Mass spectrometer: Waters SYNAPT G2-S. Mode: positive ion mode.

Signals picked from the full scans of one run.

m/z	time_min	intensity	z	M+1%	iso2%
329.191	11.60	3.9e2	-	-	-
227.126	11.60	3.9e2	-	-	-
287.147	11.60	3.8e2	-	-	-
262.113	11.60	2.7e2	-	-	-
269.136	11.60	2.6e2	-	-	-
246.103	11.60	2.5e2	-	-	-
357.147	11.68	1.8e3	1	20	-
677.436	11.68	1.2e3	-	-	-
373.121	11.68	1.1e3	-	-	-
329.195	11.68	5.5e2	-	-	-
178.134	11.68	5.5e2	-	-	-
376.218	11.68	5.2e2	-	-	-
638.466	11.68	4.3e2	-	-	-
399.307	11.68	2.4e2	-	-	-
164.083	11.68	2.4e2	-	-	-
640.443	11.74	9.0e2	-	-	-
333.094	11.74	7.4e2	-	-	-
152.119	11.74	7.3e2	-	-	-
550.629	11.74	5.4e2	-	-	-
802.793	11.74	4.6e2	-	-	-
178.160	11.74	4.5e2	-	-	-
488.871	11.74	4.1e2	-	-	-
280.095	11.74	4.0e2	-	-	-
192.138	11.74	3.7e2	-	-	-
317.134	11.74	3.4e2	-	-	-
313.214	11.74	3.4e2	-	-	-
445.168	11.74	3.2e2	-	-	-
125.091	11.82	9.6e2	-	-	-
150.128	11.82	5.3e2	-	-	-
130.067	11.82	4.8e2	-	-	-
153.103	11.82	4.3e2	-	-	-
293.173	11.82	4.0e2	-	-	-
389.095	11.82	3.8e2	-	-	-
347.131	11.82	3.5e2	-	-	-
133.077	11.82	3.4e2	-	-	-
437.204	11.82	3.4e2	-	-	-
395.239	11.82	3.1e2	-	-	-
400.217	11.82	3.0e2	-	-	-
130.159	11.82	2.9e2	-	-	-
505.167	11.82	2.7e2	-	-	-
150.091	11.82	2.7e2	-	-	-
217.144	11.82	2.5e2	-	-	-
435.167	11.82	2.4e2	-	-	-
172.154	11.82	2.4e2	-	-	-
122.072	11.82	2.2e2	-	-	-
824.709	11.82	2.1e2	-	-	-
355.153	11.88	8.4e2	-	-	-
371.125	11.88	6.0e2	-	-	-
259.115	11.88	5.5e2	-	-	-
425.132	11.88	5.0e2	-	-	-
303.105	11.88	4.3e2	-	-	-
174.103	11.88	3.9e2	-	-	-
396.872	11.88	3.6e2	-	-	-
167.080	11.88	3.6e2	-	-	-
168.114	11.88	3.6e2	-	-	-
313.237	11.88	2.7e2	-	-	-
786.813	11.88	2.6e2	-	-	-
180.103	11.88	2.4e2	-	-	-
448.887	11.88	2.4e2	-	-	-
350.267	11.88	2.3e2	-	-	-
220.117	11.88	2.1e2	-	-	-
469.327	11.93	5.4e2	-	-	-
425.135	11.93	4.3e2	-	-	-
520.818	11.93	4.2e2	-	-	-
220.110	11.93	3.9e2	-	-	-
750.787	11.93	3.9e2	-	-	-
165.048	11.93	3.2e2	-	-	-
206.140	11.93	2.3e2	-	-	-
261.073	11.93	2.1e2	-	-	-
413.323	11.93	2.1e2	-	-	-
123.092	12.01	1.8e3	-	-	-
136.113	12.01	1.1e3	-	-	-
110.072	12.01	9.6e2	-	-	-
112.897	12.01	6.8e2	-	-	-
274.171	12.01	5.8e2	-	-	-
245.137	12.01	5.3e2	-	-	-
761.574	12.01	5.3e2	-	-	-
126.078	12.01	4.6e2	-	-	-
286.951	12.01	3.8e2	-	-	-
454.830	12.01	2.6e2	-	-	-
199.093	12.01	2.3e2	-	-	-
160.098	12.01	1.9e2	-	-	-
179.064	12.07	1.3e3	-	-	-
193.132	12.07	4.8e2	-	-	-
194.131	12.07	4.0e2	-	-	-
733.544	12.07	4.0e2	-	-	-
572.832	12.07	3.8e2	-	-	-
262.134	12.07	3.1e2	-	-	-
100.076	12.07	2.9e2	-	-	-
449.199	12.07	2.7e2	-	-	-
333.334	12.07	2.7e2	-	-	-
166.136	12.07	2.2e2	-	-	-
447.900	12.07	2.2e2	-	-	-
536.791	12.07	2.1e2	-	-	-
137.108	12.15	1.0e3	-	-	-
187.095	12.15	6.5e2	-	-	-
176.118	12.15	5.6e2	-	-	-
787.580	12.15	5.2e2	-	-	-
745.592	12.15	4.4e2	-	-	-
184.112	12.15	2.9e2	-	-	-
817.650	12.15	2.1e2	-	-	-
551.632	12.15	2.1e2	-	-	-
282.278	12.15	1.9e2	-	-	-
638.213	12.21	1.4e3	-	-	-
405.173	12.21	9.5e2	-	-	-
150.103	12.21	7.3e2	-	-	-
258.280	12.21	7.1e2	-	-	-
817.664	12.21	4.4e2	-	-	-
207.125	12.21	3.9e2	-	-	-
104.071	12.21	3.1e2	-	-	-
199.180	12.28	1.5e3	-	-	-
331.209	12.28	9.1e2	1	23	-
485.303	12.28	6.3e2	-	-	-
421.146	12.28	4.5e2	-	-	-
705.504	12.28	3.4e2	-	-	-
241.178	12.28	2.8e2	-	-	-
556.860	12.28	2.7e2	-	-	-
422.883	12.28	2.7e2	-	-	-
789.638	12.28	2.5e2	-	-	-
241.105	12.28	2.0e2	-	-	-
243.084	12.28	1.9e2	-	-	-
381.109	12.34	6.2e2	-	-	-
134.097	12.34	5.0e2	-	-	-
313.233	12.34	4.8e2	-	-	-
103.076	12.34	4.7e2	-	-	-
530.843	12.34	4.7e2	-	-	-
307.187	12.34	3.3e2	-	-	-
259.095	12.34	2.9e2	-	-	-
299.182	12.34	2.8e2	-	-	-
227.956	12.34	2.2e2	-	-	-
164.144	12.40	4.1e2	-	-	-
229.105	12.40	4.0e2	-	-	-
259.152	12.40	3.7e2	-	-	-
172.112	12.40	3.5e2	-	-	-
803.651	12.40	3.2e2	-	-	-
177.103	12.40	2.9e2	-	-	-
464.859	12.40	2.8e2	-	-	-
125.108	12.48	1.4e3	-	-	-
175.133	12.48	6.1e2	-	-	-
698.478	12.48	5.1e2	-	-	-
189.052	12.48	3.3e2	-	-	-
221.117	12.48	3.2e2	-	-	-
187.145	12.48	3.0e2	-	-	-
136.049	12.48	2.8e2	-	-	-
255.121	12.54	5.7e2	-	-	-
350.254	12.54	4.5e2	-	-	-
289.068	12.54	3.8e2	-	-	-
359.202	12.54	3.6e2	-	-	-
216.836	12.54	3.5e2	-	-	-
151.098	12.54	3.4e2	-	-	-
207.097	12.54	2.3e2	-	-	-
291.158	12.54	2.3e2	-	-	-
122.097	12.61	1.5e3	-	-	-
185.115	12.61	8.0e2	-	-	-
216.128	12.61	7.4e2	-	-	-
150.977	12.61	4.9e2	-	-	-
333.151	12.61	4.4e2	-	-	-
190.913	12.61	4.1e2	-	-	-
845.698	12.61	2.8e2	-	-	-
174.128	12.67	1.5e3	-	-	-
111.093	12.67	1.0e3	-	-	-
355.281	12.67	6.0e2	-	-	-
148.113	12.67	5.5e2	-	-	-
151.124	12.67	4.4e2	-	-	-
126.086	12.67	3.5e2	-	-	-
498.905	12.67	3.4e2	-	-	-
145.105	12.67	2.6e2	-	-	-
766.759	12.67	2.3e2	-	-	-
167.081	12.75	3.7e2	-	-	-
188.119	12.75	3.6e2	-	-	-
167.118	12.75	3.4e2	-	-	-
232.170	12.75	2.9e2	-	-	-
162.112	12.75	2.8e2	-	-	-
263.161	12.75	2.0e2	-	-	-
663.452	12.81	2.1e3	-	-	-
301.161	12.81	9.3e2	-	-	-
162.103	12.81	8.5e2	-	-	-
220.112	12.81	5.7e2	-	-	-
180.114	12.81	5.4e2	-	-	-
360.362	12.81	4.5e2	-	-	-
353.210	12.81	3.5e2	-	-	-
163.124	12.81	3.3e2	-	-	-
444.244	12.81	3.0e2	-	-	-
179.118	12.87	3.3e2	-	-	-
718.825	12.87	3.2e2	-	-	-
133.076	12.87	3.1e2	-	-	-
283.225	12.87	3.0e2	-	-	-
445.171	12.87	2.6e2	-	-	-
221.075	12.87	2.6e2	-	-	-
199.095	12.87	2.4e2	-	-	-
483.178	12.95	1.4e3	1	23	-
109.077	12.95	8.4e2	-	-	-
399.175	12.95	7.4e2	-	-	-
354.281	12.95	7.3e2	-	-	-
377.121	12.95	6.3e2	-	-	-
114.893	12.95	6.2e2	-	-	-
229.069	12.95	5.0e2	-	-	-
157.085	12.95	4.3e2	-	-	-
445.220	12.95	4.1e2	-	-	-
305.156	12.95	4.1e2	-	-	-
376.217	12.95	3.7e2	-	-	-
733.548	12.95	3.2e2	-	-	-
136.076	12.95	1.8e2	-	-	-
108.081	13.00	6.1e2	-	-	-
415.152	13.00	5.9e2	-	-	-
176.119	13.00	4.1e2	-	-	-
352.102	13.00	3.3e2	-	-	-
214.114	13.00	2.6e2	-	-	-
315.178	13.08	1.1e3	-	-	-
245.100	13.08	1.1e3	-	-	-
166.098	13.08	8.0e2	-	-	-
123.941	13.08	6.9e2	-	-	-
499.152	13.08	4.5e2	-	-	-
489.194	13.08	3.7e2	-	-	-
302.079	13.08	3.5e2	-	-	-
168.114	13.08	2.4e2	-	-	-
216.923	13.14	1.8e3	-	-	-
139.915	13.14	1.1e3	-	-	-
107.968	13.14	7.3e2	-	-	-
243.941	13.14	6.4e2	-	-	-
327.902	13.14	5.6e2	-	-	-
453.845	13.14	5.6e2	-	-	-
354.894	13.14	4.3e2	-	-	-
227.128	13.14	4.2e2	-	-	-
280.098	13.14	3.6e2	-	-	-
154.098	13.14	3.1e2	-	-	-
232.897	13.22	2.2e3	-	-	-
368.871	13.22	2.0e3	-	-	-
248.871	13.22	1.8e3	-	-	-
352.897	13.22	1.3e3	-	-	-
572.833	13.22	1.2e3	-	-	-
112.896	13.22	9.6e2	-	-	-
250.868	13.22	9.2e2	-	-	-
275.889	13.22	8.9e2	-	-	-
740.752	13.22	8.5e2	-	-	-
264.844	13.22	7.6e2	-	-	-
452.832	13.22	7.5e2	-	-	-
684.196	13.22	7.1e2	-	-	-
379.916	13.22	6.2e2	-	-	-
218.920	13.22	6.2e2	-	-	-
259.115	13.22	6.0e2	-	-	-
685.202	13.22	6.0e2	-	-	-
506.841	13.22	5.6e2	-	-	-
520.819	13.22	5.6e2	-	-	-
252.875	13.22	4.1e2	-	-	-
181.095	13.22	3.3e2	-	-	-
832.685	13.22	3.3e2	-	-	-
192.140	13.22	3.0e2	-	-	-
400.820	13.22	3.0e2	-	-	-
156.081	13.22	3.0e2	-	-	-
213.111	13.28	2.3e3	-	-	-
436.858	13.28	1.7e3	-	-	-
274.874	13.28	1.6e3	-	-	-
326.886	13.28	1.5e3	-	-	-
148.087	13.28	1.5e3	-	-	-
146.981	13.28	1.4e3	-	-	-
614.810	13.28	1.4e3	-	-	-
682.798	13.28	1.3e3	1	46	-
640.819	13.28	1.3e3	-	-	-
410.849	13.28	1.2e3	-	-	-
656.795	13.28	1.1e3	-	-	-
692.830	13.28	9.6e2	-	-	-
395.889	13.28	8.7e2	-	-	-
588.807	13.28	6.9e2	-	-	-
835.754	13.28	6.9e2	-	-	-
817.661	13.28	6.7e2	-	-	-
599.851	13.28	6.6e2	-	-	-
710.803	13.28	6.2e2	-	-	-
556.860	13.28	6.0e2	-	-	-
411.865	13.28	6.0e2	-	-	-
370.871	13.28	5.9e2	-	-	-
301.142	13.28	5.8e2	-	-	-
139.088	13.28	5.4e2	-	-	-
454.831	13.28	5.0e2	-	-	-
612.184	13.28	3.7e2	-	-	-
400.222	13.28	3.5e2	-	-	-
189.114	13.34	1.3e3	-	-	-
290.075	13.34	1.0e3	-	-	-
341.267	13.34	7.5e2	-	-	-
156.890	13.48	2.0e3	-	-	-
108.962	13.48	1.9e3	-	-	-
122.965	13.48	1.7e3	-	-	-
241.884	13.48	1.5e3	-	-	-
197.917	13.48	1.4e3	-	-	-
133.064	13.48	1.2e3	-	-	-
213.889	13.48	1.0e3	-	-	-
154.967	13.48	9.5e2	-	-	-
242.888	13.48	4.4e2	-	-	-
151.949	13.48	4.3e2	-	-	-
177.957	13.48	4.1e2	-	-	-
110.977	13.48	2.9e2	-	-	-
125.955	13.48	2.7e2	-	-	-
230.890	13.55	1.6e3	-	-	-
160.965	13.55	5.1e2	-	-	-
244.917	13.55	4.1e2	-	-	-
111.010	13.55	2.8e2	-	-	-
116.976	13.61	9.0e2	-	-	-
149.954	13.61	7.7e2	-	-	-
102.014	13.61	6.0e2	-	-	-
115.980	13.61	5.8e2	-	-	-
127.980	13.61	5.1e2	-	-	-
138.961	13.61	4.4e2	-	-	-
111.969	13.69	1.2e3	-	-	-
279.864	13.69	1.0e3	-	-	-
258.887	13.69	7.6e2	-	-	-
127.458	13.69	2.1e2	-	-	-
172.977	13.75	2.1e3	-	-	-
131.951	13.75	1.9e3	-	-	-
247.892	13.75	1.6e3	-	-	-
303.883	13.75	1.3e3	-	-	-
135.993	13.75	9.8e2	-	-	-
392.813	13.75	8.6e2	-	-	-
217.860	13.75	7.3e2	-	-	-
100.933	13.75	6.9e2	-	-	-
367.827	13.75	6.0e2	-	-	-
325.868	13.75	5.5e2	-	-	-
396.794	13.75	4.7e2	-	-	-
186.957	13.75	4.6e2	-	-	-
260.886	13.75	3.4e2	-	-	-
173.870	13.75	3.0e2	-	-	-
131.974	13.75	2.9e2	-	-	-
242.381	13.75	2.0e2	-	-	-
262.857	13.80	2.1e3	1	12	-
275.888	13.80	1.5e3	-	-	-
201.888	13.80	1.5e3	-	-	-
145.930	13.80	1.2e3	-	-	-
411.756	13.80	1.0e3	1	33	-
124.956	13.80	9.9e2	-	-	-
276.885	13.80	9.1e2	-	-	-
218.867	13.80	7.9e2	-	-	-
172.862	13.80	7.5e2	-	-	-
149.908	13.80	7.3e2	-	-	-
188.938	13.80	6.8e2	-	-	-
219.898	13.80	6.5e2	-	-	-
453.785	13.80	5.4e2	-	-	-
196.410	13.80	5.1e2	-	-	-
220.112	13.80	4.2e2	-	-	-
361.822	13.80	3.5e2	-	-	-
291.859	13.80	3.4e2	-	-	-
216.933	13.80	2.8e2	-	-	-
471.789	13.80	2.4e2	-	-	-
259.861	13.80	2.1e2	-	-	-
196.887	13.80	2.0e2	-	-	-
145.979	13.80	1.7e2	-	-	-
192.922	13.88	1.4e3	-	-	-
234.862	13.88	8.8e2	-	-	-
194.928	13.88	6.8e2	-	-	-
136.463	13.88	4.4e2	-	-	-
224.907	13.88	4.3e2	-	-	-
293.856	13.88	3.9e2	-	-	-
115.940	13.88	3.6e2	-	-	-
185.927	13.88	3.4e2	-	-	-
233.877	13.88	3.3e2	-	-	-
246.891	13.88	3.1e2	-	-	-
124.976	13.88	3.0e2	-	-	-
274.889	13.88	2.8e2	-	-	-
231.912	13.88	2.5e2	-	-	-
334.820	13.88	2.0e2	-	-	-
218.914	13.88	1.9e2	-	-	-
280.095	13.88	1.9e2	-	-	-
192.949	13.94	2.3e3	-	-	-
307.860	13.94	1.5e3	-	-	-
192.927	13.94	6.2e2	-	-	-
133.912	13.94	5.9e2	-	-	-
322.891	13.94	5.4e2	-	-	-
287.916	13.94	4.5e2	-	-	-
187.126	13.94	4.4e2	-	-	-
177.968	13.94	4.1e2	-	-	-
260.863	13.94	4.0e2	-	-	-
348.886	13.94	3.3e2	-	-	-
226.394	13.94	2.6e2	-	-	-
408.852	13.94	2.4e2	-	-	-
226.891	14.02	3.9e2	-	-	-
194.119	14.02	3.7e2	-	-	-
192.932	14.02	3.5e2	-	-	-
210.942	14.02	2.4e2	-	-	-
206.948	14.02	2.3e2	-	-	-
390.821	14.02	1.8e2	-	-	-
189.946	14.02	1.8e2	-	-	-
251.910	14.02	1.8e2	-	-	-
309.852	14.02	1.5e2	-	-	-
222.959	14.07	7.5e2	-	-	-
385.836	14.07	4.4e2	-	-	-
210.934	14.07	4.3e2	-	-	-
169.906	14.07	4.2e2	-	-	-
280.868	14.07	3.1e2	-	-	-
168.924	14.07	2.6e2	-	-	-
310.938	14.07	1.8e2	-	-	-
325.873	14.07	1.5e2	-	-	-
289.335	14.07	1.5e2	-	-	-
183.921	14.15	6.0e2	-	-	-
247.884	14.15	5.2e2	-	-	-
255.945	14.15	3.4e2	-	-	-
290.858	14.15	3.4e2	-	-	-
269.919	14.15	2.6e2	-	-	-
402.808	14.15	2.2e2	-	-	-
348.891	14.15	2.1e2	-	-	-
183.958	14.15	2.1e2	-	-	-
327.906	14.15	1.5e2	-	-	-
252.906	14.15	1.5e2	-	-	-
